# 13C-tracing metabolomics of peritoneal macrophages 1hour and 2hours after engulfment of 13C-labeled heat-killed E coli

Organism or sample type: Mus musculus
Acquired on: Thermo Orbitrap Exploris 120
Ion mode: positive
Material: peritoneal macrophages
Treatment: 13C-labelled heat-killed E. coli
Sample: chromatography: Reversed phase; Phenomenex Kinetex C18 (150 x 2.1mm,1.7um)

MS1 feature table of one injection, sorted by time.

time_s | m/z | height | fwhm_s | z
37 | 251.037 | 8.0e5 | 1 | -
37 | 130.050 | 6.3e5 | 2 | 1
37 | 289.945 | 5.6e5 | 2 | -
37 | 332.956 | 4.7e5 | 1 | -
37 | 227.944 | 4.1e5 | 2 | -
37 | 110.027 | 4.1e5 | 2 | -
37 | 120.066 | 4.1e5 | 1 | -
37 | 305.919 | 2.7e5 | 2 | -
37 | 243.918 | 2.1e5 | 2 | -
37 | 374.941 | 2.1e5 | 1 | -
37 | 392.977 | 2.0e5 | 1 | -
37 | 436.941 | 1.8e5 | 1 | -
37 | 201.934 | 1.8e5 | 2 | -
37 | 310.974 | 1.5e5 | 1 | -
37 | 414.959 | 1.5e5 | 1 | -
37 | 287.900 | 1.4e5 | 1 | -
37 | 301.877 | 1.3e5 | 1 | -
37 | 88.039 | 1.3e5 | 2 | -
37 | 229.942 | 1.2e5 | 2 | -
37 | 102.055 | 1.1e5 | 2 | -
37 | 192.987 | 1.1e5 | 3 | -
37 | 452.915 | 1.1e5 | 1 | -
37 | 390.915 | 1.1e5 | 1 | -
37 | 187.958 | 1.0e5 | 2 | -
37 | 253.008 | 9.9e4 | 3 | -
37 | 339.021 | 9.8e4 | 1 | -
37 | 376.938 | 9.0e4 | 1 | -
37 | 303.874 | 8.0e4 | 1 | -
37 | 245.916 | 7.4e4 | 1 | -
37 | 345.859 | 7.2e4 | 1 | -
37 | 127.021 | 6.6e4 | 1 | -
37 | 193.983 | 6.1e4 | 2 | -
37 | 108.012 | 6.0e4 | 1 | -
37 | 187.955 | 6.0e4 | 2 | -
37 | 163.110 | 5.7e4 | 1 | -
37 | 207.005 | 5.2e4 | 6 | -
37 | 361.003 | 4.9e4 | 1 | -
37 | 214.051 | 4.7e4 | 2 | -
37 | 255.937 | 4.5e4 | 2 | -
37 | 392.912 | 4.4e4 | 1 | -
37 | 299.900 | 4.1e4 | 3 | -
37 | 237.900 | 4.0e4 | 2 | -
37 | 142.948 | 6.1e5 | 1 | -
37 | 80.948 | 3.5e5 | 2 | -
37 | 192.024 | 3.2e5 | 2 | -
37 | 285.903 | 1.9e5 | 2 | -
37 | 205.068 | 1.9e5 | 2 | -
37 | 158.922 | 1.8e5 | 2 | -
37 | 114.066 | 1.4e5 | 1 | -
37 | 347.903 | 1.2e5 | 2 | -
37 | 243.026 | 9.7e4 | 7 | -
37 | 214.006 | 9.0e4 | 1 | -
37 | 363.877 | 7.5e4 | 1 | -
37 | 409.903 | 7.2e4 | 2 | -
37 | 84.044 | 7.0e4 | 1 | -
37 | 138.906 | 6.9e4 | 2 | -
37 | 207.998 | 6.5e4 | 2 | -
37 | 255.098 | 6.4e4 | 1 | -
37 | 343.862 | 5.8e4 | 2 | -
37 | 350.049 | 5.8e4 | 1 | -
37 | 361.833 | 5.6e4 | 1 | -
37 | 210.998 | 5.0e4 | 3 | -
37 | 359.836 | 4.7e4 | 1 | -
37 | 127.039 | 4.5e4 | 5 | -
37 | 297.967 | 4.0e4 | 2 | -
37 | 219.047 | 3.9e4 | 3 | -
37 | 164.930 | 5.6e5 | 2 | -
37 | 203.053 | 5.3e5 | 2 | -
37 | 257.147 | 3.7e5 | 1 | -
37 | 279.191 | 3.4e5 | 1 | -
37 | 180.904 | 3.2e5 | 2 | -
37 | 96.922 | 2.4e5 | 2 | -
37 | 74.060 | 2.2e5 | 1 | -
37 | 222.889 | 1.2e5 | 2 | -
37 | 82.945 | 1.1e5 | 2 | -
37 | 112.896 | 1.0e5 | 2 | -
37 | 323.011 | 9.2e4 | 1 | -
37 | 80.050 | 8.6e4 | 4 | -
37 | 120.090 | 7.8e4 | 1 | -
37 | 214.969 | 7.6e4 | 3 | -
37 | 225.016 | 6.7e4 | 6 | -
37 | 219.027 | 6.5e4 | 2 | -
37 | 278.881 | 5.9e4 | 2 | -
37 | 140.904 | 5.6e4 | 1 | -
37 | 280.847 | 5.3e4 | 1 | -
37 | 177.087 | 4.9e4 | 2 | -
37 | 326.108 | 4.9e4 | 2 | -
37 | 115.076 | 4.6e4 | 8 | -
37 | 263.074 | 4.5e4 | 2 | -
38 | 249.156 | 9.8e5 | 1 | 1
38 | 116.071 | 7.1e5 | 1 | -
38 | 122.027 | 5.6e5 | 1 | -
38 | 262.907 | 1.6e5 | 2 | -
38 | 238.863 | 7.3e4 | 2 | -
38 | 218.113 | 5.0e4 | 2 | -
38 | 146.118 | 9.5e5 | 1 | -
38 | 365.105 | 6.2e4 | 2 | -
38 | 277.176 | 6.0e4 | 1 | -
38 | 161.092 | 5.5e4 | 1 | -
38 | 119.090 | 7.1e5 | 3 | 1
38 | 117.074 | 2.0e5 | 1 | -
38 | 191.103 | 6.1e4 | 1 | -
38 | 332.562 | 5.1e4 | 1 | -
39 | 325.043 | 6.5e5 | 2 | 1
39 | 347.025 | 4.7e5 | 1 | 1
39 | 389.973 | 8.9e4 | 2 | -
39 | 369.007 | 8.9e4 | 1 | -
39 | 465.968 | 5.8e4 | 7 | -
39 | 362.999 | 5.7e4 | 1 | -
39 | 246.181 | 5.2e4 | 3 | -
39 | 472.040 | 4.9e4 | 1 | -
39 | 383.965 | 4.8e4 | 4 | -
39 | 450.058 | 4.6e4 | 1 | -
39 | 269.284 | 4.1e4 | 4 | -
39 | 370.052 | 9.1e5 | 1 | -
39 | 252.078 | 4.7e5 | 1 | -
39 | 367.991 | 2.5e5 | 4 | -
39 | 112.051 | 1.9e5 | 1 | -
39 | 244.093 | 1.9e5 | 1 | -
39 | 346.041 | 1.7e5 | 2 | -
39 | 392.034 | 1.6e5 | 1 | -
39 | 386.026 | 1.1e5 | 1 | -
39 | 495.067 | 1.1e5 | 1 | -
39 | 130.602 | 9.2e4 | 1 | -
39 | 238.928 | 8.7e4 | 6 | -
39 | 210.933 | 7.1e4 | 2 | -
39 | 266.075 | 6.8e4 | 1 | -
39 | 232.129 | 6.2e4 | 1 | -
39 | 582.061 | 5.8e4 | 4 | -
39 | 74.096 | 5.8e4 | 16 | -
39 | 246.091 | 5.4e4 | 3 | -
39 | 408.008 | 4.8e4 | 2 | -
39 | 493.006 | 4.4e4 | 5 | -
39 | 247.042 | 7.8e5 | 1 | 1
39 | 324.059 | 6.8e5 | 2 | 1
39 | 268.052 | 4.6e5 | 1 | -
39 | 386.047 | 3.1e5 | 1 | -
39 | 144.102 | 2.3e5 | 1 | -
39 | 186.106 | 2.2e5 | 1 | -
39 | 171.993 | 9.6e4 | 3 | -
39 | 90.008 | 6.0e4 | 2 | -
39 | 371.036 | 5.1e5 | 1 | 1
39 | 263.016 | 2.1e5 | 1 | -
39 | 474.069 | 9.0e4 | 1 | -
39 | 387.010 | 7.7e4 | 1 | -
39 | 496.051 | 6.9e4 | 2 | -
39 | 152.056 | 6.0e4 | 1 | -
40 | 346.047 | 4.7e5 | 1 | -
40 | 307.083 | 3.5e5 | 1 | -
40 | 679.210 | 3.3e5 | 1 | -
40 | 678.924 | 3.2e5 | 1 | -
40 | 288.203 | 3.1e5 | 1 | -
40 | 327.059 | 3.1e5 | 1 | -
40 | 352.055 | 2.6e5 | 1 | -
40 | 309.089 | 2.6e5 | 1 | -
40 | 680.926 | 2.5e5 | 1 | -
40 | 139.050 | 2.2e5 | 1 | -
40 | 621.319 | 2.1e5 | 1 | -
40 | 179.048 | 1.9e5 | 1 | -
40 | 246.145 | 1.9e5 | 1 | -
40 | 621.194 | 1.9e5 | 1 | -
40 | 175.108 | 1.7e5 | 1 | -
40 | 679.353 | 1.6e5 | 1 | -
40 | 621.444 | 1.5e5 | 1 | -
40 | 269.161 | 1.3e5 | 2 | -
40 | 177.039 | 1.3e5 | 1 | -
40 | 205.118 | 1.1e5 | 1 | -
40 | 359.672 | 1.1e5 | 1 | -
40 | 272.676 | 1.1e5 | 1 | -
40 | 260.197 | 1.1e5 | 1 | -
40 | 338.182 | 1.1e5 | 1 | -
40 | 233.059 | 8.2e4 | 1 | -
40 | 162.076 | 7.8e4 | 2 | -
40 | 477.070 | 7.5e4 | 1 | -
40 | 442.184 | 6.4e4 | 1 | -
40 | 233.113 | 5.9e4 | 1 | -
40 | 368.029 | 5.7e4 | 1 | -
40 | 187.108 | 5.4e4 | 1 | -
40 | 433.106 | 5.4e4 | 1 | -
40 | 150.058 | 1.0e6 | 1 | -
40 | 102.128 | 1.0e6 | 1 | -
40 | 169.036 | 6.4e5 | 1 | -
40 | 828.090 | 6.0e5 | 1 | -
40 | 710.078 | 5.9e5 | 1 | -
40 | 218.139 | 5.2e5 | 1 | -
40 | 194.118 | 4.6e5 | 1 | -
40 | 827.922 | 4.5e5 | 1 | -
40 | 792.078 | 3.8e5 | 1 | -
40 | 241.155 | 3.8e5 | 1 | -
40 | 219.134 | 3.8e5 | 1 | -
40 | 792.244 | 3.7e5 | 1 | -
40 | 794.413 | 3.3e5 | 1 | -
40 | 165.055 | 3.1e5 | 1 | -
40 | 307.044 | 2.9e5 | 1 | -
40 | 159.028 | 2.8e5 | 1 | -
40 | 291.070 | 2.5e5 | 1 | -
40 | 792.411 | 2.5e5 | 1 | -
40 | 189.123 | 2.3e5 | 1 | -
40 | 269.088 | 2.3e5 | 1 | -
40 | 153.041 | 2.1e5 | 1 | -
40 | 681.356 | 2.1e5 | 1 | -
40 | 770.734 | 2.0e5 | 1 | -
40 | 268.104 | 1.8e5 | 1 | -
40 | 210.112 | 1.7e5 | 1 | -
40 | 72.081 | 1.6e5 | 1 | -
40 | 229.155 | 1.6e5 | 1 | -
40 | 709.648 | 1.5e5 | 1 | -
40 | 88.112 | 1.3e5 | 2 | -
40 | 175.002 | 1.2e5 | 1 | -
40 | 146.027 | 1.2e5 | 1 | -
40 | 247.129 | 1.1e5 | 1 | -
40 | 176.055 | 1.0e5 | 1 | -
40 | 158.118 | 1.0e5 | 1 | -
40 | 791.742 | 9.8e4 | 1 | -
40 | 277.032 | 9.3e4 | 1 | -
40 | 198.037 | 7.4e4 | 1 | -
40 | 262.165 | 7.3e4 | 1 | -
40 | 178.123 | 6.7e4 | 1 | -
40 | 450.032 | 6.4e4 | 1 | -
40 | 136.076 | 6.1e4 | 1 | -
40 | 374.037 | 5.9e4 | 1 | -
40 | 122.097 | 5.8e4 | 2 | -
40 | 261.058 | 2.9e5 | 2 | -
40 | 100.076 | 1.7e5 | 65 | -
40 | 171.149 | 1.6e5 | 65 | -
40 | 224.948 | 1.1e5 | 8 | -
40 | 116.144 | 9.7e4 | 1 | -
40 | 253.118 | 8.0e4 | 1 | -
40 | 140.011 | 5.0e4 | 3 | -
40 | 203.139 | 4.7e4 | 2 | -
40 | 141.091 | 3.9e4 | 33 | -
40 | 202.078 | 8.2e5 | 31 | -
40 | 110.522 | 8.9e4 | 2 | -
41 | 110.020 | 1.1e6 | 3 | -
41 | 119.086 | 1.4e5 | 1 | -
41 | 111.020 | 9.1e5 | 3 | -
41 | 86.097 | 2.0e5 | 3 | -
41 | 138.122 | 5.3e4 | 3 | -
42 | 153.139 | 1.6e5 | 3 | -
42 | 192.138 | 4.2e4 | 2 | -
42 | 172.956 | 7.4e5 | 7 | 1
42 | 149.940 | 1.1e5 | 7 | -
42 | 133.927 | 4.8e4 | 6 | -
42 | 229.088 | 4.0e4 | 2 | -
42 | 193.930 | 3.0e5 | 8 | -
42 | 234.957 | 2.3e5 | 7 | -
42 | 229.907 | 1.3e5 | 4 | -
42 | 381.986 | 9.2e4 | 4 | -
42 | 344.014 | 7.5e4 | 11 | -
42 | 126.987 | 6.2e4 | 7 | -
42 | 238.952 | 4.6e4 | 7 | -
42 | 170.961 | 4.3e4 | 7 | -
42 | 560.079 | 2.1e5 | 9 | 1
42 | 315.080 | 1.7e5 | 3 | 1
42 | 236.957 | 1.2e5 | 8 | -
42 | 291.907 | 9.6e4 | 5 | -
42 | 218.984 | 8.5e4 | 7 | -
42 | 177.958 | 6.1e4 | 9 | -
42 | 471.024 | 5.8e4 | 5 | -
43 | 211.941 | 1.6e5 | 6 | -
43 | 347.013 | 1.1e5 | 11 | 1
43 | 195.968 | 9.0e4 | 6 | -
43 | 252.944 | 5.0e4 | 9 | -
43 | 443.986 | 8.7e4 | 6 | -
43 | 112.024 | 5.6e4 | 7 | -
43 | 279.093 | 1.9e5 | 65 | -
43 | 105.520 | 1.4e5 | 7 | -
44 | 145.990 | 9.4e4 | 6 | -
44 | 165.983 | 6.6e4 | 43 | -
44 | 103.019 | 5.5e4 | 6 | -
44 | 106.520 | 5.3e4 | 7 | -
44 | 302.020 | 4.7e4 | 11 | -
44 | 349.018 | 4.7e4 | 10 | -
44 | 108.023 | 4.6e4 | 6 | -
44 | 448.291 | 4.0e4 | 7 | -
44 | 293.098 | 3.3e5 | 11 | 1
44 | 88.076 | 4.1e4 | 15 | -
44 | 127.979 | 1.6e5 | 6 | -
44 | 134.039 | 4.6e4 | 6 | -
44 | 97.534 | 3.9e4 | 6 | -
44 | 125.986 | 2.2e5 | 59 | -
44 | 169.006 | 5.9e4 | 7 | -
44 | 112.520 | 5.2e4 | 4 | -
45 | 168.983 | 1.5e5 | 9 | -
45 | 187.000 | 6.7e4 | 11 | -
45 | 210.009 | 6.4e4 | 8 | -
45 | 96.515 | 4.8e4 | 6 | -
45 | 78.999 | 4.3e4 | 32 | -
45 | 99.531 | 3.3e5 | 9 | -
45 | 155.975 | 6.7e4 | 60 | -
45 | 102.034 | 6.4e5 | 8 | -
45 | 90.507 | 4.0e5 | 8 | -
45 | 140.996 | 8.2e4 | 9 | -
46 | 81.521 | 9.0e5 | 8 | -
46 | 112.018 | 5.6e5 | 8 | -
46 | 77.999 | 2.4e5 | 5 | -
46 | 214.004 | 1.3e5 | 16 | -
46 | 186.993 | 1.6e5 | 13 | -
46 | 186.981 | 1.2e5 | 61 | -
46 | 486.961 | 7.0e4 | 7 | -
46 | 112.520 | 4.9e4 | 1 | -
46 | 82.022 | 4.3e4 | 9 | -
46 | 154.990 | 6.0e5 | 8 | -
46 | 182.029 | 1.4e5 | 8 | -
46 | 178.991 | 1.2e5 | 10 | -
46 | 139.988 | 5.2e4 | 24 | -
46 | 186.009 | 4.7e4 | 14 | -
46 | 82.537 | 7.0e5 | 13 | -
46 | 97.515 | 4.2e5 | 6 | 1
46 | 181.996 | 7.2e4 | 5 | -
46 | 92.522 | 4.5e4 | 58 | -
47 | 113.964 | 1.0e6 | 8 | -
47 | 184.986 | 3.2e5 | 6 | -
47 | 141.114 | 3.1e5 | 10 | -
47 | 151.035 | 9.0e4 | 62 | -
47 | 91.006 | 4.4e4 | 11 | -
47 | 169.977 | 1.7e5 | 36 | -
47 | 109.522 | 4.5e4 | 32 | -
47 | 162.993 | 3.9e4 | 12 | -
47 | 190.988 | 2.7e5 | 16 | 1
48 | 181.996 | 7.9e4 | 2 | -
48 | 170.982 | 1.3e5 | 16 | -
48 | 158.961 | 4.3e5 | 4 | -
48 | 142.967 | 8.0e4 | 16 | -
48 | 146.961 | 7.8e4 | 58 | -
49 | 97.515 | 3.9e5 | 2 | -
49 | 112.520 | 4.8e4 | 7 | -
49 | 112.018 | 4.9e5 | 5 | -
50 | 100.014 | 1.2e5 | 56 | -
50 | 100.510 | 7.2e5 | 2 | -
50 | 181.996 | 7.5e4 | 2 | -
50 | 144.982 | 7.6e4 | 48 | -
51 | 118.528 | 2.6e5 | 14 | -
51 | 158.961 | 7.4e5 | 3 | -
51 | 128.951 | 2.7e5 | 46 | -
51 | 111.550 | 5.8e4 | 13 | -
51 | 168.013 | 7.7e4 | 13 | -
52 | 97.515 | 4.1e5 | 1 | -
52 | 184.986 | 3.2e5 | 3 | -
52 | 141.114 | 2.8e5 | 3 | -
52 | 235.960 | 4.2e4 | 22 | -
52 | 77.999 | 2.3e5 | 8 | -
52 | 178.991 | 8.7e4 | 3 | -
53 | 81.521 | 8.4e5 | 8 | -
53 | 97.515 | 4.1e5 | 4 | -
53 | 119.086 | 1.7e5 | 12 | -
53 | 86.097 | 1.4e5 | 10 | -
53 | 138.122 | 4.1e4 | 8 | -
54 | 133.105 | 9.1e4 | 8 | -
54 | 113.964 | 1.1e6 | 7 | -
55 | 161.970 | 6.0e4 | 59 | -
56 | 70.013 | 3.1e5 | 24 | -
56 | 68.994 | 1.5e5 | 21 | -
56 | 89.008 | 9.0e4 | 21 | -
57 | 112.520 | 4.7e4 | 6 | -
57 | 101.012 | 4.7e4 | 9 | -
57 | 141.114 | 3.0e5 | 23 | -
57 | 184.986 | 2.9e5 | 3 | -
57 | 159.969 | 5.1e5 | 18 | -
57 | 143.959 | 5.4e4 | 36 | -
58 | 158.003 | 3.4e5 | 28 | -
58 | 148.019 | 5.1e4 | 59 | -
58 | 97.515 | 4.3e5 | 4 | -
58 | 73.532 | 1.5e5 | 60 | -
58 | 117.960 | 5.6e4 | 52 | -
59 | 81.521 | 8.7e5 | 4 | -
59 | 218.139 | 5.7e4 | 6 | -
60 | 131.974 | 3.1e5 | 51 | -
60 | 143.040 | 7.0e4 | 54 | -
60 | 110.022 | 4.8e4 | 3 | -
60 | 194.118 | 4.0e4 | 7 | -
61 | 102.034 | 6.2e5 | 14 | -
61 | 99.531 | 3.0e5 | 37 | -
61 | 159.969 | 4.8e5 | 2 | 1
61 | 232.980 | 4.8e4 | 6 | -
61 | 115.964 | 1.3e5 | 18 | -
61 | 280.097 | 4.0e4 | 22 | -
62 | 183.988 | 7.0e4 | 59 | -
62 | 112.520 | 4.6e4 | 4 | -
62 | 81.521 | 9.2e5 | 2 | -
62 | 112.018 | 5.1e5 | 22 | -
62 | 156.991 | 9.3e4 | 54 | -
62 | 154.990 | 6.3e5 | 53 | -
62 | 97.515 | 4.2e5 | 13 | -
62 | 110.542 | 8.4e4 | 55 | -
63 | 83.536 | 9.9e4 | 49 | -
63 | 82.022 | 4.3e4 | 3 | -
63 | 77.999 | 2.8e5 | 16 | -
63 | 81.521 | 8.7e5 | 1 | -
63 | 91.028 | 1.3e5 | 60 | -
63 | 118.528 | 2.7e5 | 14 | -
64 | 88.509 | 2.4e5 | 25 | -
64 | 114.972 | 4.1e4 | 58 | -
64 | 68.994 | 1.3e5 | 6 | -
64 | 160.076 | 5.8e4 | 7 | -
64 | 89.505 | 4.6e4 | 5 | -
65 | 102.034 | 6.1e5 | 7 | -
65 | 85.084 | 7.1e4 | 49 | -
66 | 201.008 | 3.2e5 | 49 | 1
66 | 287.889 | 3.9e4 | 41 | -
